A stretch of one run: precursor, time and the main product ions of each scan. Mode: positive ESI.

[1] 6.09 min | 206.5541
strong [>30%]	105.0310 178.9982 197.0095
medium [10-30%]	95.0482 160.9875
weak [<10%]	77.0358 106.0350 106.0591 150.9802 168.9927 198.0126

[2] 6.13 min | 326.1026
strong [>30%]	105.0303 149.0569
medium [10-30%]	150.0597 199.0419 225.0559
weak [<10%]	106.0362 109.0992 181.0302 200.0407 207.0473 226.0601

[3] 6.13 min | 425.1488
strong [>30%]	425.1503
medium [10-30%]	149.0574
weak [<10%]	105.0308 180.9844 198.9934 303.1139

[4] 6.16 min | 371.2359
strong [>30%]	105.0317 149.0554
medium [10-30%]	245.0637
weak [<10%]	107.0828 125.0944 127.1101 189.1089 263.0752

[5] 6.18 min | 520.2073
strong [>30%]	149.0564
medium [10-30%]	105.0309
weak [<10%]	99.0418 150.0597 151.0624 184.0711 193.0829 197.0072 215.0195 267.0477 285.0582 333.0804 334.0897 337.1178 338.1207 353.1633 371.0777 389.0821 403.1297 475.0956 493.1056 517.3080

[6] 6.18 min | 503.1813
strong [>30%]	149.0565
medium [10-30%]	105.0314 150.0597
weak [<10%]	99.0400 106.0337 163.0701 193.0826 282.0777 285.0586 334.0854 337.1211 371.0739 475.0954 493.1013 501.3252

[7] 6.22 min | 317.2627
strong [>30%]	105.0309 149.0563
medium [10-30%]	150.0597
weak [<10%]	95.0832 106.0339 151.0619

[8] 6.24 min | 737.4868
strong [>30%]	737.4849
weak [<10%]	337.0973 338.1074 365.1326 369.1731 389.2030 407.0498 421.1797 423.2266 423.2629 427.1939 614.2650 674.2850 734.3054 734.4459 735.3005 735.3789 735.4780

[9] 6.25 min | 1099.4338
strong [>30%]	1099.4318
medium [10-30%]	1039.4127
weak [<10%]	117.0638 119.0832 195.1185 357.2210 383.2262 417.2266 443.2560 477.2491 478.2586 503.2653 537.2780 538.2710 563.2844 597.3005 623.3090 679.2894 683.3324 799.3214 919.3754 920.3752 979.3963 980.3989 1040.4192 1041.4084 1042.4246 1097.3899 1097.4584

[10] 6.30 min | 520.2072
strong [>30%]	149.0556
medium [10-30%]	105.0291 163.0718 184.0707
weak [<10%]	104.1028 150.0625 193.0812 261.1039 305.0900 334.0953 361.1584 403.1653 409.1173 517.2578 517.3058 517.3636 518.3040

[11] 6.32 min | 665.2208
strong [>30%]	337.0974 351.1130
medium [10-30%]	338.1012 352.1163
weak [<10%]	233.0734 337.2271 339.1031 353.1191 371.2044 373.2202

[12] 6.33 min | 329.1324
strong [>30%]	119.0464 149.0562 163.0714
medium [10-30%]	105.0306
weak [<10%]	81.0673 91.0506 105.0065 106.0355 120.0484 121.0231 150.0582 151.0609 164.0751 165.0504 215.0218

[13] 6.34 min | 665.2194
strong [>30%]	337.0980 351.1128
medium [10-30%]	338.1010 352.1174
weak [<10%]	335.1182 339.1019 353.1203 371.2014

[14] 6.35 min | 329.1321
strong [>30%]	119.0462 149.0561 163.0718
medium [10-30%]	105.0300
weak [<10%]	95.0470 105.0683 106.0346 107.0809 109.0588 120.0486 121.0259 150.0605 151.0667 163.0393 164.0759 215.0173 327.2506

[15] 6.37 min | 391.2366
strong [>30%]	391.2372
medium [10-30%]	149.0580
weak [<10%]	105.0295 163.0705 197.0107 311.1857

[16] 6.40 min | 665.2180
strong [>30%]	337.0976 351.1118
medium [10-30%]	338.0996 352.1158 663.4107
weak [<10%]	89.0564 133.0746 166.0851 233.0650 247.0777 339.1728 349.1631 353.1204 354.1218 365.1286 367.1694 371.2040 389.2011 661.6134 662.1185 662.3680 663.2589

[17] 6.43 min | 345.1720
strong [>30%]	105.0301 163.0712 289.1125 345.1724
medium [10-30%]	149.0580 215.0381
weak [<10%]	106.0337 109.0989 119.0452 123.1154 164.0785 233.0548

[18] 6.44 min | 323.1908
strong [>30%]	136.9961
medium [10-30%]	109.0018 155.0067
weak [<10%]	137.9992 139.0004 211.0650

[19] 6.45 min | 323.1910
strong [>30%]	136.9958
medium [10-30%]	109.0013 155.0072
weak [<10%]	98.9807 105.0312 137.9994 197.0082 211.0654 215.0223

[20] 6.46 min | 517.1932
strong [>30%]	149.0558
medium [10-30%]	105.0301 150.0606
weak [<10%]	113.0545 193.0799 233.0740 285.0588 351.1319 515.2569

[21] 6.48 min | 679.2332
strong [>30%]	337.0966 365.1264 366.1319
medium [10-30%]	338.1003 351.1121
weak [<10%]	89.0576 105.0279 133.0831 335.2115 345.1743 347.1477 352.1125 365.2152 367.1272 677.3339 677.3773

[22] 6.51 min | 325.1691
strong [>30%]	136.9963 138.9742 156.9858
medium [10-30%]	98.9818 110.9830 149.0562 155.0040
weak [<10%]	109.0026 119.0474 139.9798 163.0706 197.0052 213.0516 215.0162

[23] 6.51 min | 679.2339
strong [>30%]	337.0957 365.1272
medium [10-30%]	338.0992 366.1313
weak [<10%]	133.0821 335.2088 337.0264 339.1019 347.1528 367.1260 676.3702 677.3555

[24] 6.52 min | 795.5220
strong [>30%]	795.5228
weak [<10%]	337.0967 793.4511 793.9666

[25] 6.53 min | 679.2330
strong [>30%]	337.0963 365.1267
medium [10-30%]	338.0999 366.1297
weak [<10%]	335.1847 335.2124 339.1031 367.1347

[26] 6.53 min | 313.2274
strong [>30%]	149.0555
medium [10-30%]	105.0295 313.2272
weak [<10%]	95.0834 106.0339 125.0543 150.0579 197.0069

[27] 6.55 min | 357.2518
strong [>30%]	105.0301 163.0711 357.2514
weak [<10%]	95.0434 106.0346 133.0947 149.0569 163.0314 164.0755 197.0116 215.0172

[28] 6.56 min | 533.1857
strong [>30%]	105.0303 163.0709 362.1176 503.1239 504.1276
medium [10-30%]	149.0542 215.0167 363.1208 521.1339
weak [<10%]	106.0333 150.0584 160.9883 164.0741 178.9973 193.0818 197.0063 255.0483 301.1011 313.0864 319.0382 341.0611 359.0715 364.1164 381.0927 399.1006 400.1061 505.1291 506.1339 507.1137 522.1392 531.3530

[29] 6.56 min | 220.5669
strong [>30%]	105.0305 150.9799 178.9961 197.0060 215.0169
medium [10-30%]	160.9867 168.9892 216.0196
weak [<10%]	77.0349 95.0439 106.0355 116.9961 149.9831 180.0010 184.0005 198.0135

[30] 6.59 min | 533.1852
strong [>30%]	105.0302 163.0713 362.1189 503.1226
medium [10-30%]	149.0551 164.0734 215.0174 363.1211 399.0983 504.1290 521.1341
weak [<10%]	106.0333 133.0794 160.9870 178.9960 197.0062 198.0118 209.0602 261.1059 295.0783 301.1036 313.0859 341.0625 359.0672 381.0836 400.1088 503.0405 505.1318 506.1379 507.1087 522.1341 529.9528 530.6231 531.3452

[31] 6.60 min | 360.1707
strong [>30%]	105.0298 163.0712
medium [10-30%]	164.0743
weak [<10%]	106.0327 160.9854 165.0765 178.9972 197.0076 215.0167 319.0424 357.2489 358.2547

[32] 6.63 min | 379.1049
strong [>30%]	105.0297 163.0698
medium [10-30%]	164.0730
weak [<10%]	106.0320 197.0058 335.1775

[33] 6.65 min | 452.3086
strong [>30%]	155.0657 163.1270
medium [10-30%]	89.0554 105.0290 145.1168 157.0805 173.0763 217.1020 317.1852
weak [<10%]	83.0824 101.0914 111.0373 113.0564 127.0689 139.0723 146.1221 149.0543 149.0944 150.0519 154.0859 156.0705 164.1315 181.0369 255.1516 261.1236 295.0632 296.0647 318.1864 331.1394 449.2682 450.2481

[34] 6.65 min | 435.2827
strong [>30%]	155.0657
medium [10-30%]	111.0394 145.1184 156.0692 157.0806 163.1276 173.0764 217.1008
weak [<10%]	89.0548 101.0951 105.0291 107.0654 113.0570 127.0720 149.0572 150.0570 163.0551 163.0727 164.0728 174.0731 180.9829 261.1020 261.1275 317.1881 365.1363 405.1528 423.1616

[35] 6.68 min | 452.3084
strong [>30%]	155.0646 163.1276 331.1421
medium [10-30%]	89.0537 105.0310 107.0673 145.1166 149.0538 154.0810 156.0657 157.0772 163.0728 217.1036 255.1547 261.1208 317.1866 332.1424 449.2752
weak [<10%]	101.0934 111.0386 164.1276 215.0167

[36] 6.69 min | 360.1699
strong [>30%]	105.0296 163.0702
medium [10-30%]	215.0165
weak [<10%]	95.0446 106.0330 160.9862 164.0739 178.9961 197.0059 341.0597

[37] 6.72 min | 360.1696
strong [>30%]	105.0296 163.0703
medium [10-30%]	215.0162
weak [<10%]	95.0453 106.0330 160.9864 164.0734 165.0754 178.9963 197.0063

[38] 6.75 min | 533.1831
strong [>30%]	105.0296 163.0703 301.0999 362.1165 399.0994 503.1223 521.1316
medium [10-30%]	164.0734 215.0164 363.1199 381.0900 400.1025 504.1255
weak [<10%]	99.0762 106.0329 149.0547 160.9860 178.9965 197.0064 209.0582 240.0842 249.0876 255.0470 261.0698 295.0771 302.1033 313.0873 319.0389 341.0591 359.0684 364.1136 382.0919 401.1044 505.1277 507.1152 522.1360

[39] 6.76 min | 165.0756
strong [>30%]	105.0309
medium [10-30%]	77.0352 95.0454 106.0339
weak [<10%]	78.0387 96.0488 163.0702

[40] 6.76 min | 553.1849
strong [>30%]	149.0544 553.1859
medium [10-30%]	105.0294 333.0843 431.1534
weak [<10%]	106.0453 150.0580 163.0702 164.0747 193.0791 233.0702 334.0830 362.1148 388.2999 432.1574

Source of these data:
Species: Homo sapiens
MS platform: maXis
Preparation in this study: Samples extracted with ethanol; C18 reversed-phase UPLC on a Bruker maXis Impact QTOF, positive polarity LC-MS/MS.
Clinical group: healthy late preterm infant
Method: C18 RP-UPLC maXis Impact positive mode
Material: skin swab
Tags: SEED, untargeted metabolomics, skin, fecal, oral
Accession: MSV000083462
